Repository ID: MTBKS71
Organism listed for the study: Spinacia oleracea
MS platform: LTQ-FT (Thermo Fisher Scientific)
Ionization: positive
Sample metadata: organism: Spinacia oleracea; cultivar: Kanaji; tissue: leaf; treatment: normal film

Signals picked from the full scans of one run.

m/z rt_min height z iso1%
495.115 7.01 1.3e4 - -
691.016 7.04 1.3e4 - -
1105.616 7.04 1.2e4 - -
864.321 7.07 1.8e4 1 28
1047.306 7.07 1.6e4 1 40
350.117 7.07 7.5e3 - -
1026.373 7.07 7.5e3 - -
611.287 7.07 6.9e3 - -
346.161 7.10 2.0e4 - -
1140.659 7.10 1.1e4 1 36
351.069 7.10 7.2e3 - -
829.284 7.10 6.9e3 - -
614.265 7.16 2.8e4 - -
255.098 7.16 2.5e4 - -
193.071 7.16 1.9e4 - -
425.264 7.16 1.6e4 - -
502.584 7.16 1.6e4 - -
368.567 7.16 1.2e4 - -
666.177 7.16 9.7e3 - -
177.039 7.19 1.9e4 - -
1105.657 7.19 1.8e4 - -
460.703 7.19 1.7e4 - -
277.103 7.19 1.6e4 - -
335.074 7.19 9.9e3 - -
249.206 7.19 9.8e3 - -
614.280 7.19 8.2e3 - -
428.037 7.19 7.9e3 - -
345.530 7.19 7.8e3 - -
552.838 7.22 2.4e4 - -
502.574 7.22 1.9e4 - -
921.377 7.22 1.8e4 - -
309.998 7.22 7.4e3 - -
455.139 7.25 2.0e4 - -
412.120 7.25 1.9e4 - -
559.168 7.25 1.4e4 - -
345.526 7.25 9.1e3 - -
539.616 7.25 8.1e3 - -
502.595 7.25 7.3e3 - -
394.884 7.28 2.0e4 - -
394.888 7.28 1.9e4 - -
425.259 7.28 1.8e4 - -
460.693 7.28 1.7e4 - -
342.139 7.28 1.6e4 - -
1219.781 7.28 1.4e4 - -
394.876 7.28 1.3e4 - -
556.138 7.28 1.3e4 - -
368.562 7.28 1.2e4 - -
711.128 7.28 1.1e4 - -
368.552 7.28 9.4e3 - -
269.799 7.28 8.6e3 - -
345.519 7.28 7.8e3 - -
359.750 7.28 6.9e3 - -
359.737 7.28 6.8e3 - -
552.850 7.30 1.7e4 - -
1382.052 7.30 1.7e4 - -
394.895 7.30 1.6e4 - -
419.110 7.30 1.5e4 - -
566.158 7.30 1.5e4 2 40
1218.777 7.30 1.1e4 - -
345.534 7.30 8.8e3 - -
955.273 7.30 8.3e3 - -
359.747 7.30 7.9e3 - -
539.588 7.30 7.8e3 - -
541.280 7.30 6.9e3 - -
552.845 7.33 2.2e4 - -
789.767 7.33 2.2e4 - -
649.201 7.33 1.6e4 - -
425.270 7.33 1.4e4 - -
366.285 7.33 1.2e4 - -
539.606 7.33 7.2e3 - -
332.134 7.36 2.5e4 - -
479.143 7.36 7.3e3 - -
502.567 7.39 9.9e3 - -
350.117 7.39 8.2e3 - -
360.150 7.42 1.8e4 - -
691.067 7.42 1.2e4 - -
614.287 7.42 1.2e4 - -
691.055 7.42 1.1e4 - -
552.858 7.42 1.0e4 - -
614.276 7.42 9.9e3 - -
502.598 7.42 8.0e3 - -
425.283 7.42 7.5e3 - -
394.905 7.42 6.9e3 - -
309.094 7.44 1.3e4 - -
540.947 7.44 1.1e4 - -
789.741 7.47 1.2e4 - -
235.180 7.50 2.7e4 - -
394.879 7.50 1.1e4 - -
249.206 7.50 9.3e3 - -
650.208 7.53 2.5e4 1 27
236.184 7.53 8.4e3 - -
1382.029 7.53 7.8e3 - -
154.046 7.53 7.2e3 - -
615.176 7.55 1.3e4 - -
249.206 7.58 9.7e3 - -
691.007 7.61 7.6e3 - -
552.811 7.61 6.9e3 - -
1139.656 7.64 1.8e4 - -
236.184 7.64 6.8e3 - -
502.579 7.66 7.3e3 - -
614.273 7.72 1.1e4 - -
552.845 7.72 9.5e3 - -
789.772 7.72 8.5e3 - -
394.894 7.72 7.4e3 - -
921.394 7.72 7.0e3 - -
1140.659 7.82 1.2e4 - -
249.206 7.82 9.6e3 - -
307.084 7.85 7.5e3 - -
236.184 7.88 8.4e3 - -
691.019 7.92 9.3e3 - -
540.613 8.08 2.5e4 3 77
308.001 8.08 7.1e3 - -
691.040 8.18 9.3e3 - -
614.259 8.18 8.6e3 - -
552.836 8.18 7.6e3 - -
551.353 8.28 9.4e3 - -
249.206 8.28 8.0e3 - -
614.232 8.28 7.0e3 - -
691.026 8.39 9.9e3 - -
614.260 8.45 7.7e3 - -
614.266 8.49 8.6e3 - -
249.206 8.56 7.6e3 - -
614.272 8.59 1.1e4 - -
691.056 8.59 1.1e4 - -
552.849 8.59 9.6e3 - -
789.775 8.59 8.7e3 - -
394.893 8.59 8.3e3 - -
460.710 8.59 7.4e3 - -
502.590 8.59 7.1e3 - -
425.271 8.59 6.9e3 - -
691.046 8.76 1.0e4 - -
552.841 8.76 8.5e3 - -
308.091 8.80 2.3e4 1 14
150.058 8.80 9.3e3 - -
614.246 8.83 8.2e3 - -
552.822 8.83 7.3e3 - -
552.835 8.89 1.0e4 - -
236.184 8.89 7.9e3 - -
502.579 8.89 6.7e3 - -
249.206 8.93 7.3e3 1 25
691.040 8.96 1.0e4 - -
614.260 8.96 1.0e4 - -
425.261 8.96 7.2e3 - -
242.990 8.99 8.3e3 - -
249.206 9.17 7.5e3 - -
691.053 9.20 9.0e3 - -
230.990 9.30 1.8e4 1 12
210.060 9.34 7.9e3 - -
691.036 9.40 9.1e3 - -
394.882 9.40 7.6e3 - -
230.990 9.43 2.4e4 1 9
210.061 9.46 1.2e4 - -
249.206 9.46 6.9e3 1 20
614.231 9.53 9.8e3 - -
438.981 9.53 8.7e3 - -
552.810 9.53 8.1e3 - -
308.091 9.53 7.6e3 - -
423.018 9.56 2.4e4 - -
402.088 9.56 1.2e4 1 17
385.062 9.56 8.3e3 1 24
551.353 9.56 7.6e3 - -
394.868 9.56 6.8e3 - -
230.990 9.59 2.5e4 1 7
906.431 9.59 1.8e4 2 92
210.061 9.59 1.3e4 - -
437.973 9.59 1.2e4 - -
801.309 9.59 7.9e3 1 44
409.020 9.59 7.6e3 - -
542.145 9.62 1.1e4 - -
230.990 9.69 2.1e4 - -
614.255 9.75 8.6e3 - -
210.061 9.81 1.0e4 - -
691.048 9.81 8.7e3 - -
789.766 9.81 7.6e3 - -
249.206 9.81 7.3e3 - -
614.264 9.85 9.9e3 - -
691.036 9.88 9.8e3 - -
789.752 9.88 7.6e3 - -
394.885 9.88 6.8e3 - -
552.836 9.91 8.8e3 - -
210.061 9.95 8.9e3 - -
230.990 9.98 1.2e4 - -
551.352 9.98 7.2e3 2 95
236.184 10.01 7.3e3 - -
350.117 10.05 1.0e4 - -
342.086 10.14 2.5e4 - -
691.027 10.14 2.0e4 - -
614.250 10.14 1.7e4 - -
789.740 10.14 1.5e4 - -
552.825 10.14 1.4e4 - -
394.874 10.14 1.4e4 - -
425.247 10.14 1.2e4 - -
1382.005 10.14 1.1e4 - -
398.258 10.14 1.1e4 - -
460.683 10.14 1.0e4 - -
502.570 10.14 8.6e3 - -
368.548 10.14 8.3e3 - -
460.689 10.14 8.2e3 - -
394.878 10.14 8.0e3 - -
425.259 10.14 7.7e3 - -
691.013 10.17 1.6e4 - -
614.240 10.17 1.5e4 - -
552.817 10.17 1.3e4 - -
789.726 10.17 1.3e4 - -
150.058 10.17 1.0e4 - -
394.871 10.17 9.6e3 - -
502.559 10.17 9.5e3 - -
1105.606 10.17 8.9e3 - -
425.252 10.17 7.9e3 - -
332.562 10.20 2.1e4 2 27
428.576 10.20 1.4e4 - -
230.990 10.26 1.3e4 - -
691.001 10.26 1.1e4 - -
236.184 10.33 7.1e3 - -
542.145 10.46 1.2e4 1 28
690.994 10.46 1.1e4 - -
801.309 10.46 9.6e3 1 46
552.793 10.46 9.3e3 - -
394.858 10.46 7.8e3 - -
425.228 10.46 7.0e3 - -
230.990 10.49 2.5e4 - -
423.018 10.49 2.4e4 1 12
385.062 10.49 1.9e4 - -
402.088 10.49 1.8e4 1 17
210.061 10.49 1.6e4 - -
769.116 10.49 1.3e4 1 27
438.981 10.49 1.2e4 - -
437.973 10.49 9.6e3 - -
552.804 10.49 9.1e3 - -
234.061 10.49 9.0e3 - -
193.034 10.49 8.2e3 - -
193.035 10.49 6.9e3 - -
210.061 10.52 2.0e4 - -
409.020 10.52 1.1e4 - -
786.144 10.52 9.6e3 - -
614.242 10.56 8.9e3 - -
789.723 10.59 7.6e3 - -
551.353 10.83 1.0e4 2 64
691.015 10.83 9.6e3 - -
614.237 10.83 9.3e3 - -
278.573 10.83 7.6e3 - -
552.816 10.83 7.5e3 - -
614.245 10.90 8.9e3 - -
691.030 11.10 8.3e3 - -
1140.659 11.10 8.3e3 1 45
541.282 11.20 6.9e3 - -
551.854 11.20 6.8e3 - -
691.054 11.23 8.3e3 - -
614.273 11.23 8.3e3 - -
552.830 11.34 6.8e3 - -
1139.656 11.37 1.1e4 - -
614.276 11.44 8.4e3 - -
332.134 11.51 2.0e4 1 17
348.071 11.58 1.1e4 - -
552.849 11.64 9.0e3 - -
153.541 11.67 1.0e4 - -
691.038 11.70 1.5e4 - -
552.837 11.70 1.2e4 - -
921.375 11.70 9.1e3 - -
502.579 11.70 8.7e3 - -
153.542 11.72 2.7e4 - -
308.085 11.72 1.5e4 2 28
376.162 11.72 1.3e4 1 20
394.882 11.72 1.0e4 - -
1382.032 11.72 9.8e3 - -
346.055 11.72 9.0e3 - -
102.362 11.72 8.4e3 - -
425.257 11.72 8.4e3 - -
460.694 11.72 8.1e3 - -
429.119 11.75 1.6e4 2 40
614.259 11.75 1.5e4 - -
552.830 11.75 1.2e4 - -
789.754 11.75 1.1e4 - -
1105.641 11.75 8.6e3 - -
502.574 11.75 8.3e3 - -
350.117 11.81 1.4e4 - -
307.586 11.89 1.0e4 - -
308.001 11.89 6.9e3 - -
540.613 11.96 1.7e4 - -
1118.725 11.96 1.2e4 - -
541.282 11.96 8.4e3 - -
611.288 11.99 1.0e4 1 20
614.265 11.99 1.0e4 - -
552.831 12.05 8.7e3 - -
1119.728 12.05 8.6e3 - -
434.214 12.12 1.5e4 1 20
789.744 12.12 9.2e3 - -
552.845 12.22 1.9e4 - -
245.077 12.22 1.3e4 - -
236.184 12.22 9.8e3 - -
368.567 12.22 9.3e3 - -
539.601 12.22 6.8e3 1 29
614.273 12.25 2.2e4 - -
691.056 12.25 2.0e4 - -
404.924 12.25 1.8e4 2 33
789.773 12.25 1.8e4 - -
502.588 12.25 1.5e4 - -
460.707 12.25 1.5e4 - -
1105.669 12.25 1.3e4 - -
380.301 12.25 1.2e4 - -
405.175 12.25 1.2e4 - -
921.396 12.25 1.2e4 - -
173.129 12.28 1.8e4 - -
173.128 12.28 1.8e4 - -
552.853 12.28 1.6e4 - -
132.102 12.28 1.5e4 - -
394.892 12.28 1.5e4 - -
425.268 12.28 1.4e4 - -
502.593 12.28 1.4e4 - -
321.166 12.28 1.2e4 - -
1382.063 12.28 1.2e4 - -
460.712 12.28 1.0e4 - -
368.571 12.28 8.4e3 - -
132.102 12.28 8.3e3 - -
398.202 12.31 2.2e4 - -
1232.794 12.31 1.4e4 1 112
646.256 12.31 1.1e4 - -
346.055 12.34 1.9e4 - -
394.901 12.34 9.9e3 - -
612.209 12.34 8.8e3 - -
552.864 12.34 8.7e3 - -
182.081 12.37 2.2e4 - -
789.760 12.37 1.1e4 - -
223.107 12.37 1.0e4 - -
610.212 12.37 7.7e3 1 41
332.642 12.40 1.4e4 - -
614.283 12.43 1.5e4 - -
1382.089 12.43 9.9e3 - -
540.947 12.43 9.2e3 - -
434.214 12.46 2.3e4 1 22
348.071 12.46 2.3e4 - -
789.785 12.49 1.4e4 - -
696.236 12.51 2.6e4 1 24
691.068 12.51 1.8e4 - -
363.155 12.51 1.6e4 - -
502.603 12.51 9.5e3 - -
369.130 12.51 7.6e3 - -
552.229 12.51 7.5e3 - -
868.272 12.54 1.1e4 - -
552.825 12.60 1.4e4 - -
173.128 12.60 1.4e4 - -
394.890 12.60 1.2e4 - -
539.600 12.60 7.8e3 - -
691.029 12.63 1.9e4 - -
502.585 12.63 1.9e4 - -
646.256 12.63 1.8e4 - -
394.877 12.63 1.5e4 - -
368.553 12.63 1.1e4 - -
502.570 12.63 1.1e4 - -
789.765 12.66 2.7e4 - -
394.887 12.66 2.6e4 - -
132.102 12.66 2.2e4 - -
425.262 12.66 2.1e4 - -
460.700 12.66 1.9e4 - -
1105.655 12.66 1.8e4 - -
380.301 12.66 1.6e4 - -
368.565 12.66 1.5e4 - -
818.293 12.66 1.3e4 - -
345.527 12.66 1.2e4 - -
325.203 12.66 9.4e3 - -
327.700 12.66 7.6e3 - -
789.753 12.69 2.6e4 - -
394.882 12.69 2.5e4 - -
425.258 12.69 2.3e4 - -
460.695 12.69 2.2e4 - -
502.578 12.69 2.2e4 - -
921.378 12.69 2.0e4 - -
1232.793 12.69 1.8e4 1 68
368.558 12.69 1.7e4 - -
1382.024 12.69 1.7e4 - -
345.523 12.69 1.2e4 - -
338.254 12.69 9.4e3 - -
325.200 12.69 7.7e3 - -
614.270 12.72 2.6e4 - -
552.845 12.72 2.2e4 - -
1382.048 12.72 2.0e4 - -
394.895 12.72 1.8e4 - -
132.102 12.72 1.8e4 - -
368.561 12.72 1.4e4 - -
368.570 12.72 1.3e4 - -
460.707 12.72 1.3e4 - -
394.900 12.72 1.2e4 - -
425.272 12.72 1.1e4 - -
460.716 12.72 1.1e4 - -
127.333 12.72 7.3e3 - -
134.052 12.74 1.3e4 - -
269.101 12.74 7.5e3 - -
614.249 12.77 1.8e4 - -
558.985 12.80 9.5e3 - -
447.188 12.80 8.3e3 - -
441.386 12.83 6.8e3 - -
441.186 12.86 6.9e3 - -
540.613 12.99 2.4e4 - -
789.784 12.99 6.9e3 - -
552.852 12.99 6.8e3 - -
614.251 13.02 1.3e4 - -
236.184 13.02 9.2e3 - -
502.570 13.05 8.2e3 - -
552.823 13.08 8.4e3 - -
552.816 13.08 8.3e3 - -
